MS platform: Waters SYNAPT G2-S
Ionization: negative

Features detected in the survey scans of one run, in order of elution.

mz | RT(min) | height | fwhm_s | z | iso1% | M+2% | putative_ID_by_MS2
154.062 | 0.70 | 1.9e3 | 17 | - | - | - |
216.908 | 0.76 | 6.0e4 | 20 | - | - | - |
254.979 | 0.76 | 3.2e4 | 17 | - | - | - | C6H7O9S-
358.838 | 0.76 | 9.5e3 | 17 | - | - | - |
260.871 | 0.76 | 7.3e3 | 17 | - | - | - |
191.019 | 0.85 | 8.4e5 | 13 | - | - | - |
111.009 | 0.85 | 4.5e5 | 13 | - | - | - |
167.020 | 0.85 | 2.0e5 | 13 | 1 | 5 | - |
173.008 | 0.85 | 5.4e4 | 13 | - | - | - |
129.019 | 0.85 | 4.8e4 | 17 | 1 | 5 | - |
147.030 | 0.85 | 7.4e3 | 17 | - | - | - |
175.024 | 0.85 | 6.7e3 | 17 | - | - | - |
130.998 | 0.85 | 6.4e3 | 17 | - | - | - |
133.050 | 0.85 | 3.7e3 | 13 | - | - | - |
113.024 | 0.85 | 3.5e3 | 17 | - | - | - |
342.937 | 0.85 | 2.6e3 | 25 | - | - | - |
141.019 | 0.85 | 2.1e3 | 20 | - | - | - |
189.004 | 0.85 | 1.7e3 | 29 | - | - | - |
163.061 | 0.85 | 1.7e3 | 17 | - | - | - |
286.967 | 0.91 | 1.1e4 | 12 | - | - | - |
209.055 | 0.91 | 3.1e3 | 12 | - | - | - |
194.959 | 0.91 | 3.0e3 | 12 | - | - | - |
243.060 | 0.91 | 2.3e3 | 17 | - | - | - |
247.836 | 0.91 | 2.2e3 | 17 | - | - | - |
134.894 | 0.91 | 2.0e3 | 20 | - | - | - |
330.838 | 0.91 | 1.8e3 | 17 | - | - | - |
394.129 | 0.91 | 1.7e3 | 15 | - | - | - |
153.030 | 0.91 | 1.6e3 | 12 | - | - | - |
405.022 | 0.99 | 2.3e4 | 15 | 1 | 16 | - |
310.965 | 0.99 | 2.1e4 | 15 | 1 | 7 | 3 |
332.947 | 0.99 | 1.4e4 | 20 | - | - | - |
430.913 | 0.99 | 6.3e3 | 12 | - | - | - |
435.951 | 0.99 | 5.3e3 | 15 | 1 | 16 | - |
452.894 | 0.99 | 3.9e3 | 16 | - | - | - |
363.876 | 0.99 | 3.7e3 | 12 | - | - | - |
341.895 | 0.99 | 2.6e3 | 15 | - | - | - |
442.977 | 0.99 | 2.3e3 | 12 | - | - | - |
227.995 | 1.04 | 2.2e4 | 20 | 1 | 10 | 4 | C8H6NO5S-
427.004 | 1.04 | 7.0e3 | 16 | 1 | 18 | - |
457.933 | 1.04 | 2.3e3 | 16 | - | - | - |
348.920 | 1.04 | 2.3e3 | 16 | - | - | - |
354.928 | 1.04 | 1.9e3 | 16 | - | - | - |
420.995 | 1.04 | 1.9e3 | 20 | - | - | - |
562.923 | 1.04 | 1.7e3 | 12 | - | - | - |
128.035 | 1.10 | 6.2e3 | 15 | - | - | - |
220.974 | 1.10 | 3.7e3 | 15 | - | - | - |
387.012 | 1.10 | 2.5e3 | 12 | - | - | - |
188.055 | 1.10 | 2.0e3 | 24 | - | - | - |
222.990 | 1.18 | 9.5e4 | 16 | 1 | 7 | - |
218.995 | 1.18 | 1.5e4 | 16 | 1 | 8 | - |
189.039 | 1.18 | 1.2e4 | 13 | - | - | - |
302.049 | 1.18 | 5.3e3 | 16 | - | - | - |
176.980 | 1.18 | 4.4e3 | 16 | - | - | - |
342.040 | 1.18 | 4.3e3 | 16 | - | - | - |
240.049 | 1.18 | 3.8e3 | 16 | - | - | - |
342.938 | 1.18 | 3.5e3 | 16 | - | - | - |
159.066 | 1.18 | 2.4e3 | 16 | - | - | - |
180.066 | 1.18 | 2.4e3 | 16 | - | - | - |
365.130 | 1.18 | 2.3e3 | 25 | - | - | - |
260.021 | 1.24 | 6.2e4 | 16 | - | - | - | C9H10NO6S-
282.002 | 1.24 | 1.9e4 | 16 | - | - | - |
214.016 | 1.24 | 4.4e3 | 16 | - | - | - |
301.053 | 1.24 | 4.0e3 | 20 | - | - | - |
147.029 | 1.24 | 3.8e3 | 16 | - | - | - |
117.019 | 1.24 | 2.4e3 | 20 | - | - | - |
190.964 | 1.24 | 1.9e3 | 13 | - | - | - |
418.104 | 1.24 | 1.9e3 | 12 | - | - | - |
168.029 | 1.24 | 1.7e3 | 25 | - | - | - |
192.980 | 1.32 | 1.7e4 | 16 | - | - | - |
225.061 | 1.32 | 1.6e4 | 16 | - | - | - |
197.066 | 1.32 | 1.4e4 | 16 | - | - | - |
263.020 | 1.32 | 6.1e3 | 16 | - | - | - |
191.001 | 1.32 | 4.4e3 | 16 | - | - | - |
343.062 | 1.32 | 2.5e3 | 28 | 1 | 16 | - |
183.051 | 1.32 | 1.8e3 | 12 | - | - | - |
211.046 | 1.32 | 1.7e3 | 16 | - | - | - |
188.985 | 1.38 | 5.0e3 | 16 | - | - | - |
328.041 | 1.38 | 2.8e3 | 12 | - | - | - |
198.039 | 1.38 | 2.1e3 | 20 | - | - | - |
205.034 | 1.38 | 1.8e3 | 45 | - | - | - |
289.053 | 1.38 | 1.7e3 | 20 | - | - | - |
161.045 | 1.38 | 1.6e3 | 28 | - | - | - |
188.001 | 1.45 | 1.1e4 | 16 | - | - | - |
324.068 | 1.45 | 6.7e3 | 15 | - | - | - |
232.026 | 1.45 | 4.4e3 | 15 | - | - | - |
280.026 | 1.45 | 3.4e3 | 15 | - | - | - |
202.017 | 1.45 | 3.1e3 | 20 | - | - | - |
167.034 | 1.45 | 2.4e3 | 15 | - | - | - |
182.045 | 1.51 | 4.0e4 | 25 | 1 | 8 | - |
138.055 | 1.51 | 2.1e4 | 16 | - | - | - |
258.005 | 1.51 | 1.4e4 | 23 | 1 | 13 | 6 | C9H8NO6S-
204.980 | 1.51 | 1.2e4 | 20 | 1 | 6 | 5 |
180.052 | 1.51 | 9.6e3 | 16 | - | - | - |
144.066 | 1.51 | 3.9e3 | 16 | - | - | - |
108.045 | 1.51 | 2.9e3 | 16 | - | - | - |
319.063 | 1.57 | 4.4e4 | 15 | - | - | - |
197.044 | 1.57 | 8.0e3 | 12 | - | - | - |
341.044 | 1.57 | 6.3e3 | 15 | - | - | - |
215.102 | 1.57 | 5.6e3 | 20 | - | - | - |
163.060 | 1.57 | 3.0e3 | 16 | - | - | - |
439.012 | 1.57 | 2.2e3 | 20 | - | - | - |
143.034 | 1.57 | 2.1e3 | 15 | - | - | - |
271.090 | 1.57 | 1.5e3 | 16 | - | - | - |
181.036 | 1.65 | 2.3e5 | 13 | - | - | - |
385.057 | 1.65 | 1.3e4 | 25 | - | - | - |
138.031 | 1.65 | 1.2e4 | 13 | - | - | - |
219.076 | 1.65 | 3.1e3 | 20 | - | - | - |
317.047 | 1.65 | 2.2e3 | 25 | 1 | 15 | - |
283.066 | 1.71 | 4.7e3 | 20 | - | - | - |
315.068 | 1.71 | 2.7e3 | 33 | - | - | - |
129.019 | 1.71 | 2.6e3 | 17 | - | - | - |
310.112 | 1.71 | 2.5e3 | 41 | - | - | - |
333.041 | 1.71 | 2.0e3 | 20 | - | - | - |
165.041 | 1.79 | 2.0e5 | 20 | - | - | - |
197.067 | 1.79 | 3.7e4 | 12 | - | - | - | C7H9N4O3-
222.990 | 1.79 | 1.3e4 | 12 | - | - | - |
270.107 | 1.79 | 6.7e3 | 25 | - | - | - |
147.065 | 1.79 | 5.4e3 | 17 | - | - | - |
154.049 | 1.79 | 1.8e3 | 12 | - | - | - |
141.019 | 1.79 | 1.5e3 | 17 | - | - | - |
227.995 | 1.84 | 4.5e4 | 17 | 1 | 10 | - | C8H6NO5S-
220.975 | 1.84 | 1.3e4 | 17 | - | - | - |
301.053 | 1.84 | 1.1e4 | 20 | - | - | - |
241.974 | 1.84 | 2.8e3 | 13 | - | - | - |
407.023 | 1.84 | 2.5e3 | 12 | - | - | - |
355.084 | 1.84 | 2.3e3 | 40 | - | - | - |
431.111 | 1.84 | 1.5e3 | 29 | - | - | - |
195.051 | 1.92 | 3.7e5 | 12 | - | - | - | C7H7N4O3-
206.996 | 1.92 | 3.0e5 | 20 | - | - | - |
303.069 | 1.92 | 1.3e5 | 12 | - | - | - |
168.030 | 1.92 | 1.0e5 | 12 | - | - | - |
274.000 | 1.92 | 8.7e4 | 20 | - | - | - |
232.974 | 1.92 | 2.1e4 | 15 | 1 | 7 | - |
279.096 | 1.92 | 2.0e4 | 12 | - | - | - |
137.024 | 1.92 | 1.9e4 | 15 | - | - | - |
300.069 | 1.92 | 1.2e4 | 24 | - | - | - |
278.068 | 1.92 | 1.2e4 | 15 | - | - | - |
357.078 | 1.92 | 1.0e4 | 32 | 1 | 18 | - |
359.047 | 1.92 | 9.2e3 | 24 | - | - | - |
329.084 | 1.92 | 8.9e3 | 32 | - | - | - |
393.098 | 1.92 | 8.1e3 | 12 | - | - | - |
124.040 | 1.92 | 8.0e3 | 20 | - | - | - |
249.005 | 1.92 | 7.0e3 | 15 | - | - | - |
153.019 | 1.92 | 6.5e3 | 15 | - | - | - |
148.040 | 1.92 | 4.4e3 | 20 | - | - | - |
275.997 | 1.92 | 3.9e3 | 29 | - | - | - |
161.045 | 1.92 | 3.8e3 | 12 | - | - | - |
131.035 | 1.92 | 3.5e3 | 15 | - | - | - |
145.062 | 1.92 | 3.4e3 | 20 | - | - | - |
368.094 | 1.92 | 3.0e3 | 20 | - | - | - |
389.103 | 1.92 | 2.8e3 | 20 | - | - | - |
371.079 | 1.92 | 2.5e3 | 17 | - | - | - |
365.103 | 1.92 | 2.4e3 | 12 | - | - | - |
379.059 | 1.92 | 2.1e3 | 20 | - | - | - |
345.077 | 1.92 | 1.8e3 | 24 | - | - | - |
218.995 | 1.98 | 6.9e4 | 24 | - | - | - |
246.990 | 1.98 | 6.2e4 | 12 | - | - | - | C8H7O7S-
162.056 | 1.98 | 3.7e4 | 17 | - | - | - |
343.063 | 1.98 | 3.0e4 | 12 | - | - | - |
167.034 | 1.98 | 2.0e4 | 17 | - | - | - |
125.024 | 1.98 | 1.7e4 | 12 | - | - | - |
113.024 | 1.98 | 1.5e4 | 41 | 1 | 6 | - |
147.032 | 1.98 | 1.0e4 | 20 | - | - | - |
411.121 | 1.98 | 6.4e3 | 16 | 1 | 26 | - |
335.040 | 1.98 | 5.8e3 | 20 | - | - | - |
354.080 | 1.98 | 4.6e3 | 34 | - | - | - |
341.047 | 1.98 | 3.8e3 | 12 | - | - | - |
246.006 | 1.98 | 3.3e3 | 15 | - | - | - |
277.036 | 1.98 | 2.9e3 | 24 | - | - | - |
194.045 | 2.04 | 2.2e5 | 12 | - | - | - |
204.980 | 2.04 | 8.9e4 | 12 | - | - | - |
150.056 | 2.04 | 7.2e4 | 16 | - | - | - |
230.995 | 2.04 | 7.0e4 | 17 | - | - | - |
233.011 | 2.04 | 6.3e4 | 12 | - | - | - |
230.011 | 2.04 | 4.0e4 | 16 | - | - | - |
151.040 | 2.04 | 3.0e4 | 16 | - | - | - |
274.037 | 2.04 | 2.3e4 | 29 | - | - | - |
211.060 | 2.04 | 2.3e4 | 16 | - | - | - |
375.125 | 2.04 | 2.2e4 | 29 | - | - | - |
413.103 | 2.04 | 2.0e4 | 16 | 1 | 19 | - |
543.126 | 2.04 | 1.8e4 | 20 | 1 | 24 | - |
224.055 | 2.04 | 1.7e4 | 20 | - | - | - |
227.102 | 2.04 | 1.2e4 | 12 | - | - | - |
427.118 | 2.04 | 1.2e4 | 20 | 1 | 25 | - |
165.019 | 2.04 | 8.4e3 | 24 | - | - | - |
359.093 | 2.04 | 6.4e3 | 20 | - | - | - |
153.055 | 2.04 | 5.4e3 | 20 | - | - | - |
415.118 | 2.04 | 5.3e3 | 24 | - | - | - |
399.087 | 2.04 | 4.9e3 | 20 | - | - | - |
343.099 | 2.04 | 4.7e3 | 20 | - | - | - |
145.050 | 2.04 | 4.7e3 | 25 | - | - | - |
361.145 | 2.04 | 4.6e3 | 29 | - | - | - |
429.097 | 2.04 | 4.5e3 | 29 | - | - | - |
292.083 | 2.04 | 3.7e3 | 16 | - | - | - |
443.113 | 2.04 | 3.3e3 | 29 | - | - | - |
423.018 | 2.04 | 2.8e3 | 12 | - | - | - |
187.060 | 2.04 | 2.7e3 | 25 | - | - | - |
291.015 | 2.04 | 2.6e3 | 37 | - | - | - |
232.027 | 2.04 | 2.6e3 | 20 | - | - | - |
387.088 | 2.04 | 2.2e3 | 24 | - | - | - |
387.123 | 2.04 | 2.2e3 | 29 | - | - | - |
333.025 | 2.04 | 2.2e3 | 34 | - | - | - |
417.132 | 2.04 | 2.1e3 | 37 | - | - | - |
355.061 | 2.04 | 2.0e3 | 20 | - | - | - |
403.118 | 2.04 | 1.8e3 | 25 | - | - | - |
169.050 | 2.04 | 1.8e3 | 32 | - | - | - |
288.051 | 2.04 | 1.7e3 | 25 | - | - | - |
297.053 | 2.04 | 1.7e3 | 25 | - | - | - |
385.072 | 2.04 | 1.7e3 | 37 | - | - | - |
290.067 | 2.04 | 1.6e3 | 20 | - | - | - |
345.115 | 2.04 | 1.6e3 | 36 | - | - | - |
234.990 | 2.04 | 1.6e3 | 25 | - | - | - |
180.066 | 2.04 | 1.6e3 | 37 | - | - | - |
313.089 | 2.04 | 1.6e3 | 54 | - | - | - |
188.986 | 2.13 | 1.8e6 | 17 | - | - | - | C6H5O5S-
109.030 | 2.13 | 2.4e5 | 13 | - | - | - |
121.029 | 2.13 | 7.6e4 | 24 | - | - | - |
300.015 | 2.13 | 5.8e4 | 20 | - | - | - |
303.015 | 2.13 | 3.5e4 | 17 | - | - | - |
285.143 | 2.13 | 1.7e4 | 12 | - | - | - |
247.026 | 2.13 | 9.1e3 | 29 | - | - | - |
305.030 | 2.13 | 7.0e3 | 17 | - | - | - |
135.045 | 2.13 | 4.7e3 | 36 | - | - | - |
119.050 | 2.13 | 4.5e3 | 17 | - | - | - |
217.016 | 2.13 | 4.4e3 | 46 | - | - | - |
347.094 | 2.13 | 4.4e3 | 12 | - | - | - |
191.055 | 2.13 | 4.1e3 | 37 | - | - | - |
162.022 | 2.13 | 4.1e3 | 25 | 1 | 17 | - |
565.107 | 2.13 | 2.7e3 | 29 | - | - | - |
300.999 | 2.13 | 2.6e3 | 25 | - | - | - |
453.096 | 2.13 | 2.4e3 | 25 | - | - | - |
379.155 | 2.13 | 2.4e3 | 37 | - | - | - |
274.984 | 2.13 | 2.0e3 | 29 | - | - | - |
209.044 | 2.13 | 1.7e3 | 44 | - | - | - |
455.112 | 2.13 | 1.6e3 | 58 | - | - | - |
261.005 | 2.18 | 1.3e6 | 17 | 1 | 8 | 4 |
282.986 | 2.18 | 6.8e4 | 17 | - | - | - |
273.005 | 2.18 | 6.7e4 | 17 | - | - | - |
181.050 | 2.18 | 6.0e4 | 17 | - | - | - |
193.050 | 2.18 | 2.0e4 | 17 | - | - | - |
277.000 | 2.18 | 1.6e4 | 17 | - | - | - |
317.030 | 2.18 | 1.2e4 | 13 | - | - | - |
163.039 | 2.18 | 1.2e4 | 17 | - | - | - |
127.040 | 2.18 | 8.0e3 | 29 | - | - | - |
137.060 | 2.18 | 7.0e3 | 17 | - | - | - |
367.062 | 2.18 | 7.0e3 | 32 | - | - | - |
341.083 | 2.18 | 6.9e3 | 36 | - | - | - |
339.067 | 2.18 | 6.7e3 | 29 | - | - | - |
197.044 | 2.18 | 6.4e3 | 13 | - | - | - |
385.108 | 2.18 | 5.5e3 | 22 | - | - | - |
439.128 | 2.18 | 5.5e3 | 12 | - | - | - |
333.115 | 2.18 | 4.1e3 | 12 | - | - | - |
134.037 | 2.18 | 3.8e3 | 25 | - | - | - |
239.055 | 2.18 | 2.6e3 | 29 | - | - | - |
363.161 | 2.18 | 2.0e3 | 22 | - | - | - |
411.086 | 2.18 | 1.8e3 | 58 | - | - | - |
405.170 | 2.18 | 1.7e3 | 41 | - | - | - |
417.170 | 2.18 | 1.6e3 | 49 | - | - | - |
369.078 | 2.27 | 1.5e5 | 17 | - | - | - |
255.086 | 2.27 | 1.8e4 | 13 | - | - | - |
391.059 | 2.27 | 1.7e4 | 22 | - | - | - |
252.085 | 2.27 | 9.7e3 | 24 | - | - | - |
160.040 | 2.27 | 6.5e3 | 36 | - | - | - |
259.116 | 2.27 | 5.1e3 | 13 | - | - | - |
465.095 | 2.27 | 3.4e3 | 41 | - | - | - |
220.061 | 2.27 | 3.1e3 | 24 | - | - | - |
203.091 | 2.27 | 2.5e3 | 20 | - | - | - |
511.100 | 2.27 | 2.4e3 | 12 | - | - | - |
429.132 | 2.27 | 2.2e3 | 29 | - | - | - |
287.147 | 2.27 | 1.8e3 | 24 | - | - | - |
371.039 | 2.27 | 1.6e3 | 29 | - | - | - |
203.001 | 2.32 | 2.7e5 | 17 | - | - | - | C7H7O5S-
218.996 | 2.32 | 2.1e5 | 17 | - | - | - | C7H7O6S-
371.093 | 2.32 | 9.8e4 | 17 | 1 | 16 | - |
275.020 | 2.32 | 9.1e4 | 17 | 1 | 9 | - |
245.010 | 2.32 | 6.8e4 | 17 | 1 | 9 | - |
377.140 | 2.32 | 3.1e4 | 17 | - | - | - |
175.024 | 2.32 | 1.9e4 | 44 | - | - | - |
270.989 | 2.32 | 1.7e4 | 24 | - | - | - |
123.045 | 2.32 | 1.6e4 | 20 | - | - | - |
393.075 | 2.32 | 1.3e4 | 17 | 1 | 16 | - |
195.065 | 2.32 | 9.2e3 | 20 | - | - | - |
399.123 | 2.32 | 9.0e3 | 17 | - | - | - |
383.093 | 2.32 | 7.5e3 | 17 | 1 | 17 | - |
191.034 | 2.32 | 7.0e3 | 25 | - | - | - |
161.023 | 2.32 | 5.1e3 | 17 | - | - | - |
401.102 | 2.32 | 4.5e3 | 41 | - | - | - |
315.014 | 2.32 | 3.5e3 | 25 | - | - | - |
213.076 | 2.32 | 2.2e3 | 24 | - | - | - |
397.071 | 2.32 | 2.1e3 | 17 | - | - | - |
320.113 | 2.32 | 2.0e3 | 20 | - | - | - |
337.089 | 2.32 | 1.8e3 | 32 | - | - | - |
231.031 | 2.32 | 1.7e3 | 29 | - | - | - |
212.001 | 2.41 | 1.6e6 | 24 | - | - | - |
178.050 | 2.41 | 1.5e6 | 12 | 1 | 8 | - | C9H8NO3-
145.062 | 2.41 | 5.4e5 | 12 | 1 | 4 | - |
250.070 | 2.41 | 5.2e4 | 20 | - | - | - |
289.035 | 2.41 | 5.1e4 | 12 | - | - | - |
127.051 | 2.41 | 4.4e4 | 12 | - | - | - |
383.039 | 2.41 | 1.5e4 | 16 | - | - | - |
128.035 | 2.41 | 1.1e4 | 20 | - | - | - |
206.081 | 2.41 | 9.5e3 | 41 | - | - | - |
322.089 | 2.41 | 8.4e3 | 20 | - | - | - |
162.055 | 2.41 | 7.8e3 | 25 | - | - | - |
246.990 | 2.41 | 7.7e3 | 16 | - | - | - |
210.075 | 2.41 | 7.5e3 | 20 | - | - | - |
403.155 | 2.41 | 6.0e3 | 49 | - | - | - |
165.055 | 2.41 | 5.7e3 | 16 | - | - | - |
401.139 | 2.41 | 5.0e3 | 37 | 1 | 27 | - |
149.060 | 2.41 | 3.6e3 | 29 | - | - | - |
361.108 | 2.41 | 3.1e3 | 24 | - | - | - |
311.074 | 2.41 | 2.8e3 | 29 | - | - | - |
209.080 | 2.41 | 2.8e3 | 16 | - | - | - |
217.106 | 2.41 | 2.3e3 | 36 | - | - | - |
381.077 | 2.41 | 2.3e3 | 41 | - | - | - |
299.019 | 2.41 | 2.2e3 | 32 | - | - | - |
341.030 | 2.41 | 2.2e3 | 37 | - | - | - |
409.107 | 2.41 | 2.1e3 | 42 | - | - | - |
306.098 | 2.41 | 2.0e3 | 24 | - | - | - |
241.117 | 2.47 | 5.5e5 | 17 | 1 | 9 | 1 | C11H17N2O4-
287.020 | 2.47 | 4.5e5 | 17 | - | - | - |
251.011 | 2.47 | 2.7e4 | 29 | - | - | - |
207.065 | 2.47 | 2.6e4 | 17 | - | - | - |
258.989 | 2.47 | 2.3e4 | 37 | 1 | 12 | - |
173.045 | 2.47 | 1.7e4 | 17 | - | - | - |
171.065 | 2.47 | 1.4e4 | 17 | - | - | - |
525.115 | 2.47 | 1.1e4 | 17 | 1 | 34 | - |
401.175 | 2.47 | 7.1e3 | 29 | - | - | - |
179.034 | 2.47 | 7.0e3 | 50 | - | - | - |
335.130 | 2.47 | 6.6e3 | 17 | - | - | - |
369.113 | 2.47 | 4.9e3 | 17 | - | - | - |
357.114 | 2.47 | 3.5e3 | 34 | - | - | - |
425.102 | 2.47 | 3.0e3 | 49 | - | - | - |
197.128 | 2.47 | 2.6e3 | 20 | - | - | - |
355.098 | 2.47 | 2.5e3 | 41 | - | - | - |
331.096 | 2.47 | 1.8e3 | 49 | - | - | - |
230.011 | 2.52 | 6.4e5 | 24 | - | - | - |
150.055 | 2.52 | 7.1e4 | 12 | - | - | - |
367.098 | 2.52 | 7.0e4 | 20 | 1 | 18 | - |
242.011 | 2.52 | 2.8e4 | 15 | - | - | - |
393.044 | 2.52 | 2.0e4 | 12 | - | - | - |
415.027 | 2.52 | 2.0e4 | 15 | 1 | 18 | - |
331.045 | 2.52 | 8.6e3 | 24 | - | - | - |
371.129 | 2.52 | 5.2e3 | 20 | - | - | - |
325.036 | 2.52 | 3.4e3 | 20 | - | - | - |
525.224 | 2.52 | 3.3e3 | 12 | - | - | - |
261.041 | 2.52 | 2.5e3 | 24 | - | - | - |
183.065 | 2.52 | 1.8e3 | 49 | - | - | - |
257.010 | 2.61 | 2.8e4 | 13 | - | - | - |
193.034 | 2.61 | 1.6e4 | 17 | - | - | - |
181.049 | 2.61 | 1.3e4 | 17 | - | - | - |
177.055 | 2.61 | 9.3e3 | 13 | - | - | - |
137.060 | 2.61 | 6.7e3 | 17 | - | - | - |
215.091 | 2.61 | 5.4e3 | 20 | - | - | - |
435.083 | 2.61 | 4.3e3 | 17 | - | - | - |
439.117 | 2.61 | 4.0e3 | 29 | - | - | - |
389.079 | 2.61 | 2.7e3 | 17 | - | - | - |
201.112 | 2.66 | 4.8e4 | 17 | - | - | - |
379.098 | 2.66 | 3.1e4 | 17 | - | - | - |
259.026 | 2.66 | 1.3e4 | 25 | - | - | - |
130.087 | 2.66 | 8.4e3 | 17 | - | - | - |
245.047 | 2.66 | 8.1e3 | 21 | - | - | - |
347.129 | 2.66 | 4.9e3 | 17 | - | - | - |
190.050 | 2.66 | 4.9e3 | 20 | - | - | - |
237.074 | 2.66 | 3.1e3 | 37 | - | - | - |
413.138 | 2.66 | 2.3e3 | 17 | - | - | - |
229.016 | 2.66 | 1.9e3 | 17 | - | - | - |
171.102 | 2.66 | 1.7e3 | 29 | - | - | - |
301.034 | 2.66 | 1.7e3 | 29 | - | - | - |
343.044 | 2.66 | 1.7e3 | 70 | - | - | - |
203.000 | 2.74 | 3.4e5 | 21 | - | - | - | C7H7O5S-
350.083 | 2.74 | 6.0e4 | 13 | - | - | - |
123.045 | 2.74 | 3.5e4 | 17 | - | - | - |
239.089 | 2.74 | 9.3e3 | 24 | - | - | - |
469.126 | 2.74 | 8.6e3 | 24 | - | - | - |
345.150 | 2.74 | 6.4e3 | 17 | - | - | - |
331.099 | 2.74 | 5.2e3 | 21 | - | - | - |
353.082 | 2.74 | 5.2e3 | 17 | - | - | - |
349.145 | 2.74 | 4.7e3 | 20 | - | - | - |
469.163 | 2.74 | 2.8e3 | 20 | - | - | - |
179.070 | 2.74 | 2.8e3 | 29 | - | - | - |
199.096 | 2.74 | 2.6e3 | 20 | - | - | - |
491.109 | 2.74 | 2.0e3 | 24 | - | - | - |
421.164 | 2.74 | 1.9e3 | 17 | - | - | - |
308.113 | 2.74 | 1.8e3 | 20 | - | - | - |
245.010 | 2.80 | 2.3e4 | 17 | - | - | - |
264.085 | 2.80 | 1.7e4 | 25 | - | - | - |
151.039 | 2.80 | 1.6e4 | 28 | - | - | - |
295.126 | 2.80 | 1.3e4 | 36 | - | - | - |
165.055 | 2.80 | 8.8e3 | 17 | - | - | - |
363.123 | 2.80 | 8.2e3 | 17 | - | - | - |
329.029 | 2.80 | 4.4e3 | 25 | - | - | - |
254.993 | 2.80 | 3.8e3 | 20 | - | - | - |
187.007 | 2.88 | 5.9e6 | 12 | 1 | 10 | 5 | C7H7O4S-
107.050 | 2.88 | 4.9e5 | 12 | 1 | 5 | - |
396.997 | 2.88 | 3.2e5 | 12 | - | - | - |
560.074 | 2.88 | 8.4e3 | 12 | - | - | - |
173.081 | 2.88 | 2.2e3 | 20 | - | - | - |
351.065 | 2.88 | 1.7e3 | 29 | - | - | - |
495.215 | 2.94 | 2.9e5 | 20 | - | - | - |
